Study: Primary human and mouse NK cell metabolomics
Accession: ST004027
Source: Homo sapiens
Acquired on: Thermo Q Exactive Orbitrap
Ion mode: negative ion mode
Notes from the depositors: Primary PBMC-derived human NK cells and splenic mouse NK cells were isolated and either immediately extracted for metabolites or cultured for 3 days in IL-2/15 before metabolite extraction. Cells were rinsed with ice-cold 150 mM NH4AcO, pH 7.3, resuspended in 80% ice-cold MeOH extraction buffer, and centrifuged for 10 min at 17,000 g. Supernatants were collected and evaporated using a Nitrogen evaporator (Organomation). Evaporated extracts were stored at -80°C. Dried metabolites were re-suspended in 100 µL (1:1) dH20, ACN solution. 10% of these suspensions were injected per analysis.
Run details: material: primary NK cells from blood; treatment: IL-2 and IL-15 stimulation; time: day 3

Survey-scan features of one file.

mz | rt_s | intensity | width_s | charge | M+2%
325.183 | 425 | 4.9e4 | 47 | - | -
84.020 | 425 | 4.8e4 | 12 | - | -
216.086 | 425 | 4.5e4 | 28 | - | -
73.028 | 428 | 1.9e5 | 44 | - | -
89.036 | 428 | 1.8e5 | 15 | - | -
265.146 | 428 | 1.5e5 | 31 | - | -
278.980 | 428 | 1.3e5 | 28 | - | -
99.043 | 428 | 1.1e5 | 37 | - | -
95.979 | 428 | 8.3e4 | 261 | - | -
173.044 | 428 | 7.9e4 | 63 | - | -
162.021 | 428 | 6.2e4 | 21 | - | -
337.329 | 428 | 6.1e4 | 134 | - | -
103.997 | 428 | 3.2e4 | 53 | - | -
80.964 | 431 | 1.8e5 | 181 | - | -
494.164 | 431 | 1.6e5 | 15 | - | -
382.046 | 431 | 1.5e5 | 15 | - | -
231.097 | 431 | 1.5e5 | 28 | - | -
491.120 | 431 | 1.2e5 | 12 | - | -
81.951 | 431 | 1.0e5 | 15 | - | -
112.050 | 431 | 6.9e4 | 94 | - | -
81.033 | 431 | 4.1e4 | 25 | - | -
166.016 | 434 | 1.4e5 | 15 | - | -
554.155 | 434 | 1.3e5 | 12 | - | -
174.015 | 434 | 1.1e5 | 15 | - | -
205.070 | 434 | 4.2e4 | 28 | - | -
396.003 | 437 | 1.7e5 | 12 | - | -
270.075 | 437 | 1.6e5 | 12 | - | -
396.016 | 437 | 1.5e5 | 12 | - | -
379.067 | 437 | 1.5e5 | 19 | - | -
115.002 | 437 | 1.3e5 | 22 | - | -
286.976 | 437 | 8.6e4 | 15 | - | -
382.101 | 437 | 8.0e4 | 31 | - | -
187.060 | 437 | 7.2e4 | 62 | - | -
154.085 | 437 | 6.9e4 | 22 | - | -
145.071 | 440 | 1.9e5 | 16 | - | -
438.112 | 440 | 1.7e5 | 12 | - | -
440.112 | 440 | 1.1e5 | 12 | - | -
664.113 | 440 | 1.1e5 | 12 | - | -
110.023 | 440 | 8.2e4 | 47 | - | -
123.900 | 440 | 7.1e4 | 171 | - | -
